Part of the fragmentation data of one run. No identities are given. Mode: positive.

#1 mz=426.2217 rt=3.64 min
Intense: m/z 423.7088,423.1967,392.1225,303.1378,300.2348,220.9397,180.1047

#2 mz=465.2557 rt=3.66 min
Intense: m/z 462.7424,462.2395
Moderate: m/z 463.2489,446.3308,437.2481,431.0947,371.9282,158.0533,133.0870,89.0622

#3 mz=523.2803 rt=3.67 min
Intense: m/z 523.2734
Moderate: m/z 520.7584,520.2645,133.0829
Faint: m/z 521.2634,521.2208,467.2223,465.2507,383.1589,89.0593

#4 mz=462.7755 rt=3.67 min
Intense: m/z 294.1369,180.1033,156.0589,133.0855
Moderate: m/z 446.0946,393.2163,369.0635,367.0224,89.0611,60.0443

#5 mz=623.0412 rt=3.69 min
Intense: m/z 623.0325,558.0168,540.0068,477.9892
Moderate: m/z 541.0071,475.9925,455.9874,415.9725,413.9784,393.9692

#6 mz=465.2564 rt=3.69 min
Intense: m/z 463.2464,462.7439,462.2379,370.8837,294.1344,180.1018
Moderate: m/z 446.3320,387.0739,328.1364,157.0839

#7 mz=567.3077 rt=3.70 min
Intense: m/z 565.3041,564.7845,564.2881,546.2191,546.1136,371.2311,239.1484,206.1167,133.0857,129.1028

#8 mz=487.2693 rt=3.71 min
Intense: m/z 487.2623
Moderate: m/z 484.7539,484.2513
Faint: m/z 485.2514,484.1789,437.2251,361.1772,133.0846,126.0926,89.0591

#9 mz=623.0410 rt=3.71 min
Intense: m/z 558.0176,540.0050,477.9870,475.9943
Moderate: m/z 541.0113,455.9890,415.9699,413.9758,393.9733,331.9547

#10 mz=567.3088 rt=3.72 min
Intense: m/z 565.2918,564.7881,564.2905,133.0844,89.0598
Moderate: m/z 565.2405,443.1964,327.1699,199.0979,177.1134

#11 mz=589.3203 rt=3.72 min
Intense: m/z 587.3100,586.8008,586.3023
Moderate: m/z 587.7968,587.2410,582.7219,427.2194,393.2097,173.0746,133.0860

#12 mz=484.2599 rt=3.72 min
Intense: m/z 481.2727,361.1861,360.1794
Moderate: m/z 482.2614,482.1833,482.1472,393.2058,261.1288,180.0975,166.0871

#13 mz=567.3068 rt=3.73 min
Intense: m/z 565.2934,564.7942,564.2899,89.0598
Moderate: m/z 565.7997,437.2415,349.1846,337.1342,177.1155,133.0877

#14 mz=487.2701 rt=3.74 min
Intense: m/z 485.2549,484.7591,484.2532,361.1846,360.1794
Moderate: m/z 485.7500,417.0332,414.1039,244.1584,89.0568

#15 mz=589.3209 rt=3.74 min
Intense: m/z 589.3134,586.3039
Moderate: m/z 587.3140,586.7974
Faint: m/z 587.8005,541.2138,410.1544,199.0934,177.1179,89.0581

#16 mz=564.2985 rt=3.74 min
Intense: m/z 562.3292,562.2339,492.0243,400.2319,349.1841,305.1607,287.1426,261.1317,133.0841,89.0588

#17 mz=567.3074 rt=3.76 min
Intense: m/z 565.2927,564.7889,564.2879,177.1132,133.0842,89.0600
Moderate: m/z 565.7979,547.2534,481.2708,199.0947

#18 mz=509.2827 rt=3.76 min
Intense: m/z 507.2714,506.7683,506.2645
Moderate: m/z 493.2646,436.0478,261.1330,259.1368,180.1006,133.0856,89.0596

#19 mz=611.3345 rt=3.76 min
Intense: m/z 611.3265
Moderate: m/z 609.3306,608.3203
Faint: m/z 609.8210,608.8036,583.7326,569.6424,509.2679,412.1609

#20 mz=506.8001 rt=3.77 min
Intense: m/z 505.2194,504.1959,434.0792,387.0150,346.9038,346.1152,261.1268,213.1605,180.1045,133.0854

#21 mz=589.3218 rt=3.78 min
Intense: m/z 587.3047,586.8057,586.3035
Moderate: m/z 587.8156,133.0849,89.0584
Faint: m/z 578.8122,393.2085,349.1866,177.1107

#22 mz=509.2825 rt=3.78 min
Intense: m/z 507.1838,506.7727,506.2676,484.2404,402.8657,180.0972
Moderate: m/z 493.1605,488.2321,229.1514,212.0710

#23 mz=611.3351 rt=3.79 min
Intense: m/z 611.3268
Moderate: m/z 609.3135,608.8175,608.3164,133.0847,89.0597
Faint: m/z 609.2531,514.6827,470.2546,126.0879

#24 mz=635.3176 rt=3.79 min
Intense: m/z 633.3373,344.1696,343.1633
Moderate: m/z 510.2224,467.2385,466.2271,345.1765
Faint: m/z 512.2307,511.2120,484.8383

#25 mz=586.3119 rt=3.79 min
Intense: m/z 584.0817,583.2932,578.3260,419.2342,349.1860,305.1554,261.1300,217.1052,133.0863,89.0609

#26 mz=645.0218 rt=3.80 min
Intense: m/z 642.3249,634.8495,630.2904,619.8207,619.3085,612.3315,611.8201,611.3278,304.1789,303.1722

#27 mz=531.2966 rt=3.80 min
Intense: m/z 529.2751,528.7799,528.2820
Moderate: m/z 514.1456,501.4726,497.2430,407.9821,355.0987,334.1040,180.0999

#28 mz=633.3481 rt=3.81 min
Intense: m/z 631.8358,631.3233,630.8277,630.3314,510.2181,343.1672,133.0828,90.9752,89.0607
Moderate: m/z 349.1884

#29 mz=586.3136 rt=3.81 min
Intense: m/z 562.0933,331.1756,303.1688,261.1327,180.1059,177.1137,155.0729,133.0872,122.0683,89.0578

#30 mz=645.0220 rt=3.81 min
Intense: m/z 645.0124,620.3105,619.8106,619.3003,612.3300,611.8268,611.3243
Moderate: m/z 643.2525,622.8243,303.1742

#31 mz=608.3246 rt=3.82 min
Intense: m/z 608.3161,133.0860
Moderate: m/z 600.8533,393.2064,331.1711,261.1277,221.1366,155.0732,89.0599
Faint: m/z 138.0620

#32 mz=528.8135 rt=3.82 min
Intense: m/z 527.2545,510.2881,449.2328,412.8527,406.1421,305.1902,180.1026,153.0530,84.0408

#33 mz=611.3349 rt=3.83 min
Intense: m/z 609.3220,608.8186,608.3163,133.0854
Moderate: m/z 609.8235,609.2369,261.1313,217.1013,180.1016,177.1102

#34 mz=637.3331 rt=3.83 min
Intense: m/z 344.1724,343.1645
Moderate: m/z 634.3395,633.8411,513.2431,512.2418,470.2585,469.2544,345.1771

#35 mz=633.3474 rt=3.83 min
Intense: m/z 633.3387,469.2572
Moderate: m/z 631.3346,630.8315,630.3231,512.2361,344.1700,343.1629,133.0841
Faint: m/z 243.1226

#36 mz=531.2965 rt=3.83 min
Intense: m/z 531.2888
Moderate: m/z 529.2804,528.2764,435.1218,133.0844
Faint: m/z 528.7806,510.2834,465.2323,404.1182,207.1181

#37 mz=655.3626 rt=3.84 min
Intense: m/z 653.3394,652.8426,652.3506,133.0826
Moderate: m/z 653.8447,644.8599,352.0517,331.1736,305.1531,261.1258

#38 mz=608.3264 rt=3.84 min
Intense: m/z 437.2324,305.1618,303.1725,285.1042,261.1298,243.1179,180.1029,177.1108,133.0864,87.0417

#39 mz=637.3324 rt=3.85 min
Intense: m/z 637.3237,634.3449,633.8393,469.2560,345.1757,344.1732,343.1656
Moderate: m/z 634.8475,512.2342,470.2594

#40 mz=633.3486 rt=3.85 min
Intense: m/z 631.3351,630.8312,630.3300,469.2551,133.0842
Moderate: m/z 631.8345,512.2344,344.1769,343.1655,89.0588

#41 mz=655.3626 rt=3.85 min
Intense: m/z 653.3259,652.8467,652.3365,404.2214,303.1705,133.0858,131.0689,113.0568,90.0621,89.0593

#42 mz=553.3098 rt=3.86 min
Intense: m/z 553.3016
Moderate: m/z 550.7914,550.2888
Faint: m/z 551.3000,551.2350,537.1981,532.2813,525.2786,312.1129,300.9263

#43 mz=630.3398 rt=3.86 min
Intense: m/z 628.2674,622.8508,504.0212,287.1475,177.1109,175.1015,133.0843,89.0591
Moderate: m/z 627.3120,305.1622

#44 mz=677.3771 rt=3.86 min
Intense: m/z 675.2775,674.8619,674.3574,666.3522,569.2297
Moderate: m/z 674.2144,661.6956,658.8709,349.1755,181.1005

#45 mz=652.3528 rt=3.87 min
Intense: m/z 650.2974,650.2060,649.2393,644.3508,588.5093,375.2098,221.1372,180.1021,177.1118,133.0854

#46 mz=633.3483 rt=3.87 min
Intense: m/z 633.3389
Moderate: m/z 630.8285,630.3257,133.0851
Faint: m/z 631.8403,631.3347,512.2303,344.1708,177.1122,89.0597

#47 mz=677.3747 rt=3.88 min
Intense: m/z 675.8593,675.3491,674.8528,674.3529
Moderate: m/z 675.2947,630.2897,393.2184

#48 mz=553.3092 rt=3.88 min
Intense: m/z 553.3045,133.0840
Moderate: m/z 551.8080,551.2485,550.7936,532.2659,529.0753,467.9904,217.0331,177.1197

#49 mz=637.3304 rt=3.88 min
Intense: m/z 634.8410,634.3447,633.8409,344.1737
Moderate: m/z 635.3556,633.3337,512.2415,343.1664,177.1111,133.0827

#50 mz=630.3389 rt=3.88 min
Intense: m/z 630.3304,283.1739,261.1334,177.1119,133.0863,89.0592
Moderate: m/z 613.1812,565.2224,419.2288,151.0979

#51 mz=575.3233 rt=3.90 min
Intense: m/z 575.3154
Moderate: m/z 572.8176,572.3167,180.1024
Faint: m/z 573.2965,481.0351,454.6602,430.1546,311.0899,255.0805

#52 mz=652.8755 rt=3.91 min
Intense: m/z 305.1588,177.1121,133.0848,89.0590
Moderate: m/z 644.3726,371.2268,243.1250,219.1214,166.0885,87.0453

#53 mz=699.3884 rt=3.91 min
Intense: m/z 699.3782
Moderate: m/z 696.8699,696.3667,644.0100,133.0864
Faint: m/z 697.8699,697.3901,622.0283,305.1591,303.1689

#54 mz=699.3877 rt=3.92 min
Intense: m/z 699.3779
Moderate: m/z 696.8735,696.3684,644.0110,133.0860
Faint: m/z 697.8707,697.3656,481.2577,393.2069,89.0588

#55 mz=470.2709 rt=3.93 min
Intense: m/z 346.1841,345.1791,344.1721,156.0755
Moderate: m/z 468.3048,343.1673,285.1600,271.1389,166.0844,110.0714

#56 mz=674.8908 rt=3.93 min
Intense: m/z 672.3253,525.2795,367.0949,349.1865,331.1761,283.1749,177.1121,133.0851,111.0469,89.0593

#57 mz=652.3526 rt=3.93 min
Intense: m/z 650.2275,508.9522,503.7566,406.1345,287.1508,243.1246,180.0977,177.1110,133.0844,89.0590

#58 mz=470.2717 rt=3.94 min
Intense: m/z 470.2650,346.1846,345.1807
Moderate: m/z 344.1736,285.1588,166.0860,126.0910,83.0849
Faint: m/z 180.1024

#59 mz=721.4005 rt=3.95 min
Intense: m/z 719.3939,718.8806,718.3802,710.8989,133.0859
Moderate: m/z 719.2672,718.2407,711.4005,410.1419,89.0616

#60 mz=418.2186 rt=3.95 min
Intense: m/z 295.1384,294.1352
Moderate: m/z 235.1251
Faint: m/z 357.0934,296.1444,279.1122,249.1400,180.1055

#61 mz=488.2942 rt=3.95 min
Intense: m/z 474.3552,196.1071,178.0969
Moderate: m/z 367.1694,346.1487,345.1380,299.2372,197.1095,180.1012,128.0695

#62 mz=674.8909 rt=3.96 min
Intense: m/z 199.0979,177.1122,133.0847,89.0603
Moderate: m/z 481.2748,467.0801,375.2083,369.1551,99.0466,87.0448

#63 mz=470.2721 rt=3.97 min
Intense: m/z 470.2653,346.1842,345.1804
Moderate: m/z 344.1721,285.1573,180.1012,166.0860,126.0911,83.0847
Faint: m/z 272.1511

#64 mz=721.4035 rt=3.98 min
Intense: m/z 719.3732,718.8827,718.3786,305.1848,283.1831,277.1133,221.1406,177.1089,133.0855,89.0594

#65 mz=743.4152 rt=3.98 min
Intense: m/z 741.3809,741.3053,741.2421,740.8985,740.7830,740.4002,732.3980,539.2763,524.1093,305.1603

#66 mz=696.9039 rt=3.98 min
Intense: m/z 689.4171,688.8917,688.3728,283.1724,261.1283,239.1519,177.1128,133.0863,89.0594,87.0433

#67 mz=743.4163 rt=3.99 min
Intense: m/z 741.4039,740.9009,740.3759,740.2825,613.3436,611.1461,303.1722,180.0981,177.1096,133.0849

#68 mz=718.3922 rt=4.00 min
Intense: m/z 716.3199,710.4066,628.0693,520.1589,393.2150,303.1669,177.1094,133.0847,89.0599,87.0451

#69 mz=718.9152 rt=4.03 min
Intense: m/z 547.5670,430.1414,419.2394,371.2183,327.2012,294.1611,177.1098,133.0842,89.0597
Moderate: m/z 525.2899

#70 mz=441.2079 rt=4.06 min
Intense: m/z 177.0548,145.0284
Moderate: m/z 265.1525,178.0581,146.0359,117.0319

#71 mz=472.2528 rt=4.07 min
Intense: m/z 180.1015
Moderate: m/z 347.1589,345.1785,303.1766,181.1037,168.1021,156.0788,124.0742,108.0449,86.0953

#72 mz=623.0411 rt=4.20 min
Intense: m/z 558.0153,540.0054,477.9900,475.9923,393.9708
Moderate: m/z 541.0080,455.9867,415.9695,413.9742,331.9574

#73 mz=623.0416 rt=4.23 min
Intense: m/z 623.0325,558.0143,540.0065,477.9902,393.9708
Moderate: m/z 541.0063,475.9909,455.9847,415.9701,413.9773

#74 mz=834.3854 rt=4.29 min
Intense: m/z 530.1995,180.1018
Moderate: m/z 531.2061,329.9978,305.1826,181.1045,181.0236

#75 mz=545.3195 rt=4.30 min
Intense: m/z 422.2405,421.2349,297.1570
Moderate: m/z 545.3149,423.2425,420.2278,419.2221,298.1650,271.1417,180.1003

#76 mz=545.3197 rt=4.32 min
Intense: m/z 422.2421,421.2360,406.2113,297.1595,271.1430
Moderate: m/z 420.2266,298.1646,272.1418,180.0991,123.0454

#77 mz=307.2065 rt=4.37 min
Intense: m/z 182.1171,122.0958
Moderate: m/z 247.1839,180.1005,164.1061,126.0919,123.1010,121.0860,108.0802,83.0859

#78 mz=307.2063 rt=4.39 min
Intense: m/z 182.1171,122.0959
Moderate: m/z 247.1808,164.1085,123.1005,109.0866,108.0813,105.0683,83.0852
Faint: m/z 110.0946

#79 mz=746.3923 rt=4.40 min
Intense: m/z 744.3613,547.2545,455.2003,454.1952,275.1806,180.1001
Moderate: m/z 408.8765,328.1235,293.1851,150.0918

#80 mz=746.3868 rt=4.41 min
Intense: m/z 746.3774,744.3595
Moderate: m/z 603.2805,547.2538,454.2004,453.1852,275.1760,180.1035
Faint: m/z 726.3421,150.0913

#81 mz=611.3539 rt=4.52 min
Intense: m/z 180.1003
Moderate: m/z 485.2432,484.2441,343.1634,317.1442,303.1659,287.1431,182.0844,181.1038,126.0932

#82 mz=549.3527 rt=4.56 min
Intense: m/z 300.1818,299.1743
Moderate: m/z 547.3220,426.2660,425.2628,424.2580,301.1874
Faint: m/z 422.2579,126.0912,99.9899

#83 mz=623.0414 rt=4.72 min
Intense: m/z 623.0321,558.0159,540.0062,477.9914
Moderate: m/z 541.0085,475.9936,455.9865,415.9742,413.9756,393.9686

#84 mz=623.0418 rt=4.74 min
Intense: m/z 623.0331,558.0172,540.0060,477.9906,475.9928
Moderate: m/z 541.0085,455.9865,415.9712,413.9774,393.9710

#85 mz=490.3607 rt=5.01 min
Intense: m/z 490.3541,430.3300,383.2982,273.2212,255.2119
Moderate: m/z 472.3434,431.3337,412.3222,256.2114,161.1347

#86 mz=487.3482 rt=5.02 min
Intense: m/z 430.3308,412.3228,383.2934,273.2209,255.2099
Moderate: m/z 472.3462,431.3312,413.3185,161.1322,147.1165

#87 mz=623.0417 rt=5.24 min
Intense: m/z 558.0164,540.0068,477.9890,475.9935
Moderate: m/z 541.0060,455.9883,415.9712,413.9776,393.9698,331.9518

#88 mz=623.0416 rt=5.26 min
Intense: m/z 558.0151,540.0077,477.9896,475.9959,393.9709
Moderate: m/z 541.0075,455.9876,415.9717,413.9783,331.9546

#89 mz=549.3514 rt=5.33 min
Intense: m/z 180.1014
Moderate: m/z 547.3635,431.1127,257.1659,181.1037,135.0971,134.0957
Faint: m/z 306.1929,258.1633,95.0850

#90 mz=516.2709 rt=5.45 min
Intense: m/z 466.2549,465.2509,447.2410,429.2313
Moderate: m/z 448.2438
Faint: m/z 493.2475,467.2660,449.2541,430.2319

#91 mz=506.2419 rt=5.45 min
Intense: m/z 465.2532,447.2373,429.2320
Moderate: m/z 466.2531,448.2527,435.2480,430.2377,413.2609
Faint: m/z 436.2555,133.0982

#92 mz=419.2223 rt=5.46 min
Intense: m/z 301.1519,289.1531,130.0643
Moderate: m/z 401.3400,290.1579,131.0688
Faint: m/z 381.3139,302.1563,243.1516,229.1175

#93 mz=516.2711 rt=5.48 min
Intense: m/z 466.2557,465.2542,447.2416,429.2290
Moderate: m/z 467.2602,448.2407,430.2379
Faint: m/z 483.2633,449.2571

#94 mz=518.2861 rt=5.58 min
Intense: m/z 449.2576,432.2488,431.2457,413.2355
Moderate: m/z 495.2597,467.2599,450.2602,415.2419,414.2395,395.2249

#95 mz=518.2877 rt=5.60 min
Intense: m/z 449.2563,432.2501,431.2448,414.2436,413.2358,395.2277
Moderate: m/z 467.2669,450.2589,433.2540
Faint: m/z 396.2408

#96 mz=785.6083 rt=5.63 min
Intense: m/z 358.2813,357.2771
Moderate: m/z 735.0650,644.7214,375.2809,373.2739,359.2897,355.2659,339.2651,321.2513

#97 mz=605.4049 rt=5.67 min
Intense: m/z 605.3965,410.7578,410.2581,401.2548,373.2738,355.2645
Moderate: m/z 411.2590,401.7537,392.2477,309.2552

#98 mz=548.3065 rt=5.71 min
Intense: m/z 530.2844,512.2754,487.7043,447.2409,445.2297,436.2529,435.2421,433.2341,429.2297,411.2211

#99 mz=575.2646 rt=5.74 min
Intense: m/z 466.2025,441.2267,440.2223,292.1496,250.1035
Moderate: m/z 467.2009,442.2299,422.2155,380.1646,294.1667

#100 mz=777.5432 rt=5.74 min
Intense: m/z 389.2691,372.2621,371.2574
Moderate: m/z 391.2864,373.2712,355.2640,353.2456,325.2555,309.2572
Faint: m/z 374.2774

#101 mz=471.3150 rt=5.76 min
Intense: m/z 471.3082,445.2257,427.2173
Moderate: m/z 463.2354,447.2406,446.2315,433.2342,429.2376,428.2216,290.1369

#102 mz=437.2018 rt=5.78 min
Intense: m/z 437.1953,435.2483
Moderate: m/z 427.2173,326.1111,309.9175,147.1170,109.1001

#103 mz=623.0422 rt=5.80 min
Intense: m/z 558.0164,540.0065,477.9874,393.9714
Moderate: m/z 541.0079,475.9947,455.9894,415.9702,413.9738,331.9523

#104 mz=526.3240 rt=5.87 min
Intense: m/z 355.2622,337.2508,310.2610,309.2574,145.1008
Moderate: m/z 356.2671,245.1522,201.1629,199.1484,149.1321

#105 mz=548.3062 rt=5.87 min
Intense: m/z 548.2984
Moderate: m/z 530.2874
Faint: m/z 536.7891,532.3002,531.2933,513.2839,512.2791,459.7674,413.2721,309.2596

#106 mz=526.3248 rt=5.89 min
Intense: m/z 355.2620,337.2522,310.2596,309.2573,145.1010
Moderate: m/z 356.2645,215.1795,213.1644,199.1476,149.1328

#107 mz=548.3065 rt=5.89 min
Intense: m/z 548.2983
Moderate: m/z 530.2896,512.2789
Faint: m/z 532.3003,531.2900,499.1085,431.2505,119.0856

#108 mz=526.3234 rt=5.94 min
Intense: m/z 371.2558,355.2635,337.2538,325.2520,310.2605,309.2574,307.2392,149.1328,147.1168,145.0994

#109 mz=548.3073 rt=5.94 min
Intense: m/z 546.2835
Moderate: m/z 545.3386,531.2983,530.2899,529.2690,528.2750,512.2716,505.5467

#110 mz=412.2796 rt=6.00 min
Intense: m/z 357.2789
Moderate: m/z 395.2227,358.2788,355.2611,337.2534,247.1705,243.2097,195.1375,161.1325,109.1018

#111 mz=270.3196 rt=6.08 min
Intense: m/z 270.3156,186.2211
Moderate: m/z 187.2262,114.9174,102.1271
Faint: m/z 184.2060,85.1022

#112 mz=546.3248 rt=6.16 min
Intense: m/z 532.3026
Moderate: m/z 546.3281,533.3053,530.4003,493.3091,492.3038,434.1154,402.1994,215.1798,95.0825

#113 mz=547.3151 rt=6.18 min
Intense: m/z 545.3366,533.3117,532.3013,520.2893,493.3105,492.3115
Moderate: m/z 538.2970,537.7933,529.2906,510.3221

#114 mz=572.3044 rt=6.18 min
Intense: m/z 572.2961
Moderate: m/z 570.2772,554.3013,528.3026,145.1032
Faint: m/z 477.5167,419.2687

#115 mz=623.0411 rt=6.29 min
Intense: m/z 623.0337,558.0157,540.0054,477.9908,475.9919
Moderate: m/z 541.0105,455.9874,415.9665,413.9754,393.9691

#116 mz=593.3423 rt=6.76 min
Intense: m/z 301.1543,180.1000
Moderate: m/z 302.1562,181.1058
Faint: m/z 575.3326,466.2364,305.1824,303.1671,187.1496,181.0443

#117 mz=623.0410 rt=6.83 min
Intense: m/z 558.0160,540.0062,477.9905,475.9925,393.9702
Moderate: m/z 541.0037,455.9859,415.9748,413.9760,331.9553

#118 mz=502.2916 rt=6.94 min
Intense: m/z 452.2746,451.2727,434.2655,433.2628,415.2514,397.2413
Moderate: m/z 453.2817,416.2563,398.2418
Faint: m/z 469.2821

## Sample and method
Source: Homo sapiens
Mass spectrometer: maXis
Preparation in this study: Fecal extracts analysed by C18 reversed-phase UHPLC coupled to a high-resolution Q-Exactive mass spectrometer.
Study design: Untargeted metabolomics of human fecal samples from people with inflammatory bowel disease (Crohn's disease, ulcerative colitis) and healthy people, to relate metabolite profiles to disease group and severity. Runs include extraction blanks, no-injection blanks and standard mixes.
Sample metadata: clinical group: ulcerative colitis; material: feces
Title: IBD Severity Part 2 Human Samples
